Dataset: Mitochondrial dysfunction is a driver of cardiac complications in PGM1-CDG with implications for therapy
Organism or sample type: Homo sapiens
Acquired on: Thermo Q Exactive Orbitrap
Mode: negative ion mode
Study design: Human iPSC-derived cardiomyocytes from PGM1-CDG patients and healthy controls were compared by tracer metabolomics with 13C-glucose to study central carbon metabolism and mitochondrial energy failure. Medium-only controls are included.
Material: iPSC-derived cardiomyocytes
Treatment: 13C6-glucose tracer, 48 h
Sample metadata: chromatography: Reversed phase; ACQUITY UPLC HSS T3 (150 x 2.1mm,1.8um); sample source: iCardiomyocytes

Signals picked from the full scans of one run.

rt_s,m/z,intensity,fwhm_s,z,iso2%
581,217.083,1.8e6,15,1,-
582,119.035,7.5e6,28,-,-
582,272.089,1.8e6,17,1,-
582,733.119,5.7e5,14,1,-
582,404.053,5.3e6,17,1,5
582,406.002,1.2e6,13,-,-
582,362.994,1.1e6,18,1,-
582,344.032,6.2e5,18,-,-
582,100.004,5.9e5,125,-,-
583,613.161,5.2e6,9,1,8
583,635.143,2.1e6,12,1,9
583,360.123,1.6e6,17,1,-
583,711.137,5.2e5,10,-,-
584,330.054,8.6e5,17,-,-
584,410.062,7.8e5,18,-,-
584,657.125,4.4e5,16,1,-
584,329.061,2.1e6,17,1,-
584,306.068,1.5e6,12,-,-
584,307.074,1.4e6,16,-,-
584,338.066,9.0e5,18,-,-
584,354.061,8.8e5,20,-,-
585,110.985,3.9e6,20,-,-
586,102.056,5.1e5,105,-,-
587,146.046,6.5e6,33,1,-
587,222.999,5.5e5,41,-,-
588,164.896,9.1e5,225,-,-
588,122.025,4.6e6,39,-,-
588,216.854,7.9e5,89,-,-
588,318.076,6.4e5,13,-,-
588,158.939,5.8e5,116,-,-
588,192.989,5.6e5,17,-,-
588,127.015,4.8e5,150,-,-
589,130.944,1.1e7,10,-,-
591,156.002,6.1e5,235,-,-
592,155.002,1.1e7,26,-,-
592,117.929,5.5e6,26,-,-
592,127.001,2.7e6,179,-,-
592,171.030,1.9e6,80,1,-
592,118.927,1.4e6,127,-,-
592,238.870,9.6e5,99,-,-
592,234.872,9.2e5,100,-,-
592,239.872,5.0e5,106,-,-
593,235.974,4.7e6,41,-,-
593,240.871,1.5e6,105,-,-
593,156.895,1.3e6,234,-,-
593,158.893,8.2e5,65,-,-
593,346.296,6.8e5,88,-,-
593,242.873,6.0e5,69,-,-
593,236.871,5.0e5,105,-,-
593,160.062,2.9e6,13,1,-
593,114.934,2.3e6,160,-,-
594,116.036,6.6e5,51,-,-
594,401.130,5.3e5,163,-,-
595,201.026,1.5e6,95,1,-
595,237.871,8.4e5,110,-,-
596,223.020,2.5e6,251,-,-
597,130.944,1.1e7,9,-,-
600,181.948,1.1e6,20,-,-
601,237.950,6.2e5,18,-,-
601,174.002,5.5e5,18,-,-
601,143.992,3.6e6,20,-,-
601,259.022,1.1e6,26,-,-
602,289.033,9.6e5,21,-,-
605,130.944,1.2e7,6,-,-
606,122.025,4.2e6,18,-,-
606,132.924,3.7e6,63,-,-
606,111.020,7.1e5,197,-,-
606,200.859,4.5e5,68,-,-
607,130.944,1.2e7,8,-,-
607,159.966,5.9e5,19,-,-
608,96.969,5.3e5,3,-,-
609,124.984,1.3e6,16,-,-
610,146.966,3.3e6,16,-,-
610,169.012,6.5e6,27,-,-
610,161.914,6.4e6,15,-,-
610,171.987,4.6e6,20,1,-
610,188.018,1.1e6,19,-,-
610,326.193,1.1e6,16,1,-
610,162.914,6.8e5,19,-,-
614,88.041,7.1e5,17,-,-
615,130.051,7.0e6,17,1,-
615,169.012,9.5e6,5,-,-
616,130.944,1.1e7,6,-,-
618,169.012,1.0e7,3,-,-
620,130.944,1.3e7,6,-,-
620,119.035,7.1e6,25,-,-
620,197.007,6.4e6,60,1,-
620,117.929,4.6e6,6,-,-
620,206.968,1.8e6,34,-,-
620,251.015,1.2e6,86,-,-
620,154.997,6.0e5,104,-,-
620,262.971,4.4e5,70,-,-
620,206.906,4.5e5,141,-,-
621,184.986,1.0e6,35,-,-
623,144.968,6.2e5,33,-,-
623,170.015,6.3e5,78,-,-
625,198.906,6.6e5,144,-,-
625,279.010,5.7e5,45,-,-
626,662.604,6.3e5,7,-,-
626,662.102,7.0e6,11,1,5
